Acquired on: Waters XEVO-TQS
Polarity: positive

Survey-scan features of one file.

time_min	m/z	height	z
13.22	149.208	2.8e7	-
13.22	149.144	2.6e7	-
13.22	148.504	2.5e7	-
13.27	148.760	3.1e7	-
13.27	149.272	1.7e7	-
13.27	149.336	1.1e7	-
13.28	120.982	1.0e7	-
13.38	120.726	1.0e7	-
13.52	576.122	1.6e7	-
13.58	575.738	1.0e7	-
13.58	120.918	9.5e6	-
13.67	576.058	1.3e7	-
13.79	575.802	1.1e7	-
13.80	575.994	1.3e7	-
13.80	575.930	1.3e7	-
13.80	575.866	1.1e7	-
13.87	576.442	1.2e7	-
13.92	576.186	1.4e7	-
14.00	576.314	1.3e7	-
14.14	576.250	1.5e7	-
14.19	622.206	1.2e7	-
14.19	622.398	1.0e7	-
14.20	621.950	1.2e7	-
14.20	622.014	1.2e7	-
14.20	622.334	1.1e7	-
14.22	622.078	1.2e7	-
14.22	622.270	1.2e7	-
14.22	622.142	1.2e7	-
14.24	576.378	1.2e7	-
14.24	621.822	1.1e7	-
14.30	621.886	1.0e7	-
14.37	58.641	2.0e7	-
14.37	166.937	1.2e7	-
14.49	531.831	9.8e6	-
14.49	166.745	9.6e6	-
14.52	167.129	1.3e7	-
14.52	167.065	1.1e7	-
14.54	166.809	1.2e7	-
14.55	166.873	1.2e7	-
14.55	167.001	1.2e7	-
14.55	167.257	1.1e7	-
14.55	166.681	1.0e7	-
14.60	532.023	9.8e6	-
14.65	167.193	1.2e7	-
14.69	531.959	1.1e7	-
14.69	532.087	9.8e6	-
14.72	531.895	1.0e7	-
14.95	195.164	9.5e6	-
15.64	405.036	1.1e7	-
15.64	404.972	1.0e7	-
15.66	405.100	1.0e7	-
15.77	404.908	9.8e6	-
15.86	370.986	1.3e7	-
15.96	371.114	1.4e7	-
16.26	153.176	9.5e6	-
16.32	152.856	1.0e7	-
16.34	370.794	1.2e7	-
16.34	153.048	9.8e6	-
16.36	152.984	9.9e6	-
16.37	152.792	9.9e6	-
16.39	182.107	1.3e7	-
16.46	666.049	1.2e7	-
16.51	370.730	1.2e7	-
16.51	666.305	1.1e7	-
16.53	370.666	1.1e7	-
16.53	370.602	1.0e7	-
16.54	666.241	1.1e7	-
16.54	666.113	1.1e7	-
16.54	665.985	1.0e7	-
16.56	666.177	1.2e7	-
16.58	370.858	1.3e7	-
16.58	371.242	1.1e7	-
16.66	182.043	1.3e7	-
16.68	371.306	9.7e6	-
16.71	371.050	1.4e7	-
16.71	58.513	1.3e7	-
16.71	182.299	1.1e7	-
16.76	181.979	1.2e7	-
16.76	181.723	9.9e6	-
16.78	182.171	1.3e7	-
16.78	181.915	1.3e7	-
16.83	370.922	1.4e7	-
16.86	181.787	1.3e7	-
16.86	371.178	1.2e7	-
16.88	59.089	2.7e7	-
16.88	58.705	2.2e7	-
16.88	58.577	1.8e7	-
16.88	182.235	1.2e7	-
16.88	564.729	9.6e6	-
16.88	59.345	9.5e6	-
16.89	59.025	2.5e7	-
16.91	58.897	2.7e7	-
16.91	406.637	1.0e7	-
16.93	58.961	2.4e7	-
16.93	59.281	1.6e7	-
16.93	319.014	1.0e7	-
16.98	458.993	9.7e6	-
16.99	407.021	1.2e7	-
16.99	407.085	1.1e7	-
16.99	407.277	1.1e7	-
16.99	564.857	9.9e6	-
17.01	406.957	1.4e7	-
17.01	406.893	1.3e7	-
17.04	373.930	1.9e7	-
17.08	554.424	9.6e6	-
17.09	407.213	1.1e7	-
17.09	436.911	1.1e7	-
17.09	182.363	1.0e7	-
17.13	406.829	1.1e7	-
17.13	427.630	9.5e6	-
17.14	426.734	1.4e7	-
17.14	427.502	1.3e7	-
17.14	400.044	1.3e7	-
17.14	406.701	1.1e7	-
17.16	427.374	2.1e7	-
17.16	427.438	2.0e7	-
17.16	406.765	1.1e7	-
17.18	426.862	1.8e7	-
17.19	324.326	2.9e7	-
17.19	427.182	2.1e7	-
17.19	407.149	1.2e7	-
17.19	553.144	9.8e6	-
17.21	324.134	3.0e7	-
17.21	324.518	1.9e7	-
17.21	426.798	1.7e7	-
17.21	316.709	1.3e7	-
17.21	436.847	1.1e7	-
17.21	194.908	1.0e7	-
17.23	374.378	1.6e7	-
17.23	374.442	1.4e7	-
17.23	400.300	1.3e7	-
17.23	374.506	1.2e7	-
17.23	553.208	1.0e7	-
17.24	324.454	2.1e7	-
17.24	437.103	1.2e7	-
17.24	324.710	9.9e6	-
17.26	400.236	1.2e7	-
17.26	324.966	1.1e7	-
17.28	374.058	1.8e7	-
17.28	437.167	1.4e7	-
17.28	181.851	1.3e7	-
17.28	440.943	1.0e7	-
17.29	373.802	1.7e7	-
17.29	400.108	1.4e7	-
17.29	373.674	1.1e7	-
17.31	427.054	2.1e7	-
17.31	400.172	1.3e7	-
17.31	316.645	1.3e7	-
17.31	399.980	1.2e7	-
17.31	427.758	9.6e6	-
17.33	426.990	2.1e7	-
17.33	399.788	1.2e7	-
17.33	399.916	1.1e7	-
17.34	427.310	2.2e7	-
17.34	399.724	9.5e6	-
17.38	323.686	1.8e7	-
17.38	374.314	1.8e7	-
17.38	400.364	1.1e7	-
17.38	437.231	1.1e7	-
17.38	436.783	1.0e7	-
17.39	374.250	1.9e7	-
17.39	436.975	1.1e7	-
17.41	427.566	1.5e7	-
17.41	317.349	1.2e7	-
17.43	427.118	2.0e7	-
17.43	399.852	1.2e7	-
17.43	426.670	9.5e6	-
17.44	316.773	1.3e7	-
17.44	325.158	9.5e6	-
17.46	316.965	1.6e7	-
17.46	317.157	1.5e7	-
17.46	317.285	1.3e7	-
17.46	554.360	1.0e7	-
17.48	317.029	1.8e7	-
17.48	317.093	1.5e7	-
17.48	316.901	1.5e7	-
17.49	373.994	1.8e7	-
17.51	374.186	1.8e7	-
17.51	278.562	1.3e7	-
17.51	441.071	1.0e7	-
17.53	373.738	1.5e7	-
17.54	437.359	1.1e7	-
17.54	256.096	1.0e7	-
17.56	374.122	1.8e7	-
17.56	373.866	1.8e7	-
17.56	437.039	1.2e7	-
17.56	325.094	1.0e7	-
17.58	324.646	1.0e7	-
17.58	255.968	9.7e6	-
17.59	325.222	9.8e6	-
17.61	317.221	1.6e7	-
17.61	316.581	1.2e7	-
17.61	134.871	1.0e7	-
17.63	121.110	1.9e7	-
17.64	563.449	9.9e6	-
17.66	148.760	6.5e7	-
17.66	148.696	6.5e7	-
17.66	148.824	6.5e7	-
17.66	149.144	5.4e7	-
17.66	148.504	4.6e7	-
17.66	148.440	4.0e7	-
17.66	121.046	2.3e7	-
17.66	120.918	2.0e7	-
17.66	120.854	1.9e7	-
17.66	121.174	1.9e7	-
17.66	120.662	1.7e7	-
17.66	120.726	1.6e7	-
17.66	148.376	1.5e7	-
17.66	120.598	1.4e7	-
17.66	149.912	1.3e7	-
17.66	150.232	1.2e7	-
17.66	120.534	1.1e7	-
17.66	149.528	1.0e7	-
17.66	437.295	9.9e6	-
17.66	134.999	9.6e6	-
17.68	148.888	7.8e7	-
17.68	148.952	6.9e7	-
17.68	149.016	6.8e7	-
17.68	149.080	6.5e7	-
17.68	148.568	6.3e7	-
17.68	148.632	6.2e7	-
17.68	149.208	5.3e7	-
17.68	149.272	3.5e7	-
17.68	149.336	2.3e7	-
17.68	353.384	1.5e7	-
17.68	150.104	1.4e7	-
17.68	149.976	1.4e7	-
17.68	150.040	1.4e7	-
17.68	149.400	1.4e7	-
17.68	149.656	1.3e7	-
17.68	149.784	1.2e7	-
17.68	149.848	1.2e7	-
17.68	149.592	1.2e7	-
17.69	176.986	1.0e7	-
17.73	150.168	1.2e7	-
17.73	108.821	9.6e6	-
17.75	69.074	9.8e6	-
17.78	120.982	2.3e7	-
17.78	120.790	2.0e7	-
17.78	121.238	1.6e7	-
17.78	144.792	1.1e7	-
17.78	121.302	1.1e7	-
17.78	106.901	9.8e6	-
17.80	440.943	9.8e6	-
17.80	256.161	9.6e6	-
17.83	316.837	1.4e7	-
17.83	80.914	1.3e7	-
17.83	149.720	1.2e7	-
17.85	144.856	1.3e7	-
17.85	213.789	1.2e7	-
17.85	261.153	9.8e6	-
17.86	146.712	1.2e7	-
17.86	332.839	1.2e7	-
17.86	109.013	1.1e7	-
17.86	441.263	9.6e6	-
17.88	94.868	1.2e7	-
17.90	285.155	1.1e7	-
17.91	352.872	1.9e7	-
17.91	395.116	1.1e7	-
17.91	82.835	1.1e7	-
17.91	279.394	9.8e6	-
17.91	89.107	9.8e6	-
17.91	83.091	9.5e6	-
17.95	260.897	9.5e6	-
17.96	353.320	1.7e7	-
17.96	352.616	1.1e7	-
17.96	285.027	1.0e7	-
17.96	355.240	9.6e6	-
17.98	353.128	2.1e7	-
17.98	352.936	2.0e7	-
17.98	353.064	2.0e7	-
17.98	353.256	1.8e7	-
17.98	353.192	1.8e7	-
17.98	261.025	9.9e6	-
18.00	394.860	1.2e7	-
18.00	368.362	1.1e7	-
18.01	214.301	1.5e7	-
18.01	394.796	1.1e7	-
18.01	255.904	1.0e7	-
18.01	256.161	9.8e6	-
18.03	352.680	1.8e7	-
18.03	108.949	1.3e7	-
18.03	146.968	1.1e7	-
18.05	68.754	9.9e6	-
18.06	214.109	1.4e7	-
18.06	278.498	1.1e7	-
18.06	176.858	9.7e6	-
18.08	278.690	1.7e7	-
18.08	146.776	1.2e7	-
18.10	214.173	1.5e7	-
18.10	214.045	1.4e7	-
18.10	214.237	1.4e7	-
18.10	256.032	1.2e7	-
18.10	123.094	1.2e7	-
18.10	353.448	1.1e7	-
18.10	440.815	1.1e7	-
18.10	256.096	1.0e7	-
18.11	136.215	2.0e7	-
18.11	332.775	1.3e7	-
18.11	149.592	1.1e7	-
18.11	68.689	1.0e7	-
18.11	354.920	1.0e7	-
18.13	135.895	2.4e7	-
18.13	441.199	9.7e6	-
18.15	135.703	2.1e7	-
18.15	395.180	1.2e7	-
18.15	354.792	9.6e6	-
18.16	352.808	1.7e7	-
18.16	367.849	1.2e7	-
18.16	395.052	1.2e7	-
18.16	324.966	9.7e6	-
18.18	283.875	2.4e7	-
18.18	94.932	1.5e7	-
18.18	368.233	1.3e7	-
18.18	94.804	1.3e7	-
18.18	355.048	1.1e7	-
18.18	94.612	1.1e7	-
18.18	395.244	1.0e7	-
18.18	225.182	9.6e6	-
18.20	284.259	2.5e7	-
18.20	284.003	2.5e7	-
18.20	283.939	2.5e7	-
18.20	135.831	2.2e7	-
18.20	284.451	2.1e7	-
18.20	135.639	2.0e7	-
18.20	333.095	1.5e7	-
18.21	136.023	2.5e7	-
18.21	136.151	2.5e7	-
18.21	136.087	2.2e7	-
18.21	279.010	2.0e7	-
18.21	136.279	2.0e7	-
18.21	353.000	2.0e7	-
18.21	135.575	1.7e7	-
18.21	136.343	1.5e7	-
18.21	133.015	1.3e7	-
18.21	214.429	1.1e7	-
18.21	225.054	1.1e7	-
18.21	333.415	1.1e7	-
18.21	132.631	1.1e7	-
18.21	224.990	1.0e7	-
18.23	94.996	1.4e7	-
18.23	260.961	1.1e7	-
18.23	367.593	9.6e6	-
18.23	224.670	9.6e6	-
18.25	81.234	1.0e7	-
18.26	368.105	1.4e7	-
18.26	279.330	1.3e7	-
18.26	224.862	1.1e7	-
18.28	283.811	2.1e7	-
18.28	135.511	1.5e7	-
18.28	284.579	1.4e7	-
18.28	109.141	1.1e7	-
18.28	122.902	1.0e7	-
18.30	284.195	2.6e7	-
18.30	145.176	1.3e7	-
18.30	80.786	1.2e7	-
18.30	611.901	1.0e7	-
18.30	104.980	1.0e7	-
18.30	107.093	1.0e7	-
18.30	612.221	9.7e6	-
18.31	135.767	2.2e7	-
18.31	284.963	9.9e6	-
18.33	332.455	3.4e7	-
18.33	135.959	2.3e7	-
18.33	333.287	1.3e7	-
18.33	81.106	1.3e7	-
18.33	367.785	1.2e7	-
18.33	611.965	1.1e7	-
18.33	225.118	1.0e7	-
18.35	279.138	1.9e7	-
18.35	149.912	1.2e7	-
18.35	147.160	1.1e7	-
18.35	82.771	1.1e7	-
18.35	284.643	9.9e6	-
18.36	312.293	1.3e8	-
18.36	332.199	4.4e7	-
18.36	331.687	2.5e7	-
18.36	293.091	2.2e7	-
18.36	331.623	1.2e7	-
18.38	332.263	4.4e7	-
18.38	332.071	4.3e7	-
18.38	278.754	1.9e7	-
18.38	279.074	1.9e7	-
18.38	279.202	1.6e7	-
18.38	332.903	1.3e7	-
18.38	132.759	1.2e7	-
18.38	285.155	1.1e7	-
18.38	256.032	1.0e7	-
18.38	69.010	1.0e7	-
18.40	68.882	1.0e7	-
18.40	822.542	9.8e6	-
18.40	134.743	9.5e6	-
18.41	331.879	3.9e7	-
18.41	366.633	1.9e7	-
18.41	283.683	1.5e7	-
18.41	394.924	1.2e7	-
18.41	134.935	1.1e7	-
18.43	312.613	7.7e7	-
18.43	312.805	4.2e7	-
18.43	312.869	4.0e7	-
